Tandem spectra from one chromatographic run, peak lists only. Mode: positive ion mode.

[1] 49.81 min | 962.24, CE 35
data <- data.frame(moz = c(499.07, 509.04, 693.98, 859.68, 915.98),
  RelativeIntensity = c(27, 51, 78, 100, 55))

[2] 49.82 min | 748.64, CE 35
data <- data.frame(moz = c(286.51, 352.23, 502.36, 586.08, 604.84, 702.02),
  RelativeIntensity = c(28, 83, 57, 39, 54, 100))

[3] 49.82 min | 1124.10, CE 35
data <- data.frame(moz = c(720.74, 1105.49, 1124.39),
  RelativeIntensity = c(71, 100, 33))

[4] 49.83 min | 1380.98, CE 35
data <- data.frame(moz = c(650.83),
  RelativeIntensity = c(100))

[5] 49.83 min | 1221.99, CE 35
data <- data.frame(moz = c(494.58, 666.13, 685.64, 766.01, 779.24, 866.05, 878.13, 879.19, 887.01, 890.07, 959.20, 978.15, 979.08, 989.63, 990.88, 1090.22, 1091.47, 1095.52, 1163.77, 1222.21),
  RelativeIntensity = c(3, 11, 8, 48, 8, 10, 24, 17, 9, 25, 18, 31, 36, 5, 23, 63, 3, 31, 11, 100))

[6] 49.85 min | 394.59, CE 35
data <- data.frame(moz = c(293.61, 297.23, 358.64, 375.99, 377.35),
  RelativeIntensity = c(62, 53, 87, 100, 69))

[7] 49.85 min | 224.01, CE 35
data <- data.frame(moz = c(139.93, 152.93, 175.15, 178.31, 182.97, 200.89, 206.27, 207.16),
  RelativeIntensity = c(13, 8, 5, 12, 100, 7, 7, 36))

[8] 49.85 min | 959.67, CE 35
data <- data.frame(moz = c(715.29, 882.67, 915.48, 940.70),
  RelativeIntensity = c(42, 26, 100, 42))

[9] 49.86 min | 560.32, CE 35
data <- data.frame(moz = c(542.26),
  RelativeIntensity = c(100))

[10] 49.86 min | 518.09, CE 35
data <- data.frame(moz = c(309.56, 398.30, 437.39, 500.33),
  RelativeIntensity = c(82, 74, 53, 100))

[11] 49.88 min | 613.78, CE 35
data <- data.frame(moz = c(556.35, 567.16, 595.88),
  RelativeIntensity = c(31, 27, 100))

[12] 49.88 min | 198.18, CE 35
data <- data.frame(moz = c(69.00, 69.95, 81.06, 83.00, 92.88, 95.11, 95.91, 97.08, 100.08, 107.04, 110.57, 111.26, 114.05, 120.94, 125.18, 127.93, 135.00, 137.94, 156.91, 162.20, 163.16, 181.13),
  RelativeIntensity = c(9, 21, 11, 80, 28, 19, 16, 25, 9, 43, 60, 13, 16, 100, 28, 20, 17, 33, 56, 9, 15, 11))

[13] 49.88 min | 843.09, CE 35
data <- data.frame(moz = c(758.94, 779.69, 787.54),
  RelativeIntensity = c(59, 50, 100))

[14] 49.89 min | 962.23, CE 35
data <- data.frame(moz = c(614.76, 864.93, 893.71),
  RelativeIntensity = c(100, 36, 39))

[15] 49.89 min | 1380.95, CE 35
data <- data.frame(moz = c(714.31),
  RelativeIntensity = c(100))

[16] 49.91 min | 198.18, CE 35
data <- data.frame(moz = c(66.98, 80.96, 82.80, 85.84, 93.22, 94.96, 96.92, 98.07, 99.86, 106.94, 109.95, 110.95, 121.17, 125.05, 128.17, 135.15, 138.95, 157.31, 162.19, 170.02, 179.96, 181.15),
  RelativeIntensity = c(14, 16, 52, 36, 12, 38, 78, 19, 25, 29, 25, 100, 47, 29, 29, 33, 13, 12, 21, 30, 48, 18))

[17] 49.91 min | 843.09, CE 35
data <- data.frame(moz = c(312.42, 668.70, 767.31, 792.54),
  RelativeIntensity = c(20, 60, 17, 100))

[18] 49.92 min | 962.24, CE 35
data <- data.frame(moz = c(747.65, 926.17, 948.32),
  RelativeIntensity = c(81, 21, 100))

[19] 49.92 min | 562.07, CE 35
data <- data.frame(moz = c(156.04, 234.58, 322.20, 389.21, 403.04, 422.23, 447.97, 449.20, 508.18, 516.25, 532.85, 534.49, 543.46, 544.32, 561.98),
  RelativeIntensity = c(18, 23, 39, 21, 48, 21, 68, 18, 30, 83, 12, 26, 100, 56, 78))

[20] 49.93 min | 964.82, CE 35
data <- data.frame(moz = c(946.27),
  RelativeIntensity = c(100))

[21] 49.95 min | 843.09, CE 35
data <- data.frame(moz = c(327.66, 431.40),
  RelativeIntensity = c(65, 100))

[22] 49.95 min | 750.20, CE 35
data <- data.frame(moz = c(489.38, 705.96),
  RelativeIntensity = c(100, 13))

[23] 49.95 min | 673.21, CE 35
data <- data.frame(moz = c(513.89, 571.46, 655.30),
  RelativeIntensity = c(33, 25, 100))

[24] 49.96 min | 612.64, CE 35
data <- data.frame(moz = c(296.84, 323.23, 367.02, 370.05, 408.79, 411.29, 415.46, 549.06, 557.62, 567.85, 593.34, 594.60, 595.38),
  RelativeIntensity = c(13, 40, 7, 14, 9, 25, 22, 58, 13, 21, 47, 100, 34))

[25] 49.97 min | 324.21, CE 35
data <- data.frame(moz = c(212.16, 268.17),
  RelativeIntensity = c(3, 100))

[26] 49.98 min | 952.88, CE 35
data <- data.frame(moz = c(931.72),
  RelativeIntensity = c(100))

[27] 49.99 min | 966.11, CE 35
data <- data.frame(moz = c(314.48, 930.49, 949.15, 950.20, 966.36),
  RelativeIntensity = c(13, 39, 100, 45, 23))

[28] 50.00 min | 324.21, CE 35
data <- data.frame(moz = c(212.12, 268.13),
  RelativeIntensity = c(5, 100))

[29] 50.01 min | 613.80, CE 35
data <- data.frame(moz = c(201.11, 369.39, 554.87, 595.68),
  RelativeIntensity = c(55, 21, 83, 100))

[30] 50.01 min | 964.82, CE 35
data <- data.frame(moz = c(642.02, 928.12),
  RelativeIntensity = c(100, 91))

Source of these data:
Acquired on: LTQ-FT (Thermo Fisher Scientific)
This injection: blank or medium control
Project: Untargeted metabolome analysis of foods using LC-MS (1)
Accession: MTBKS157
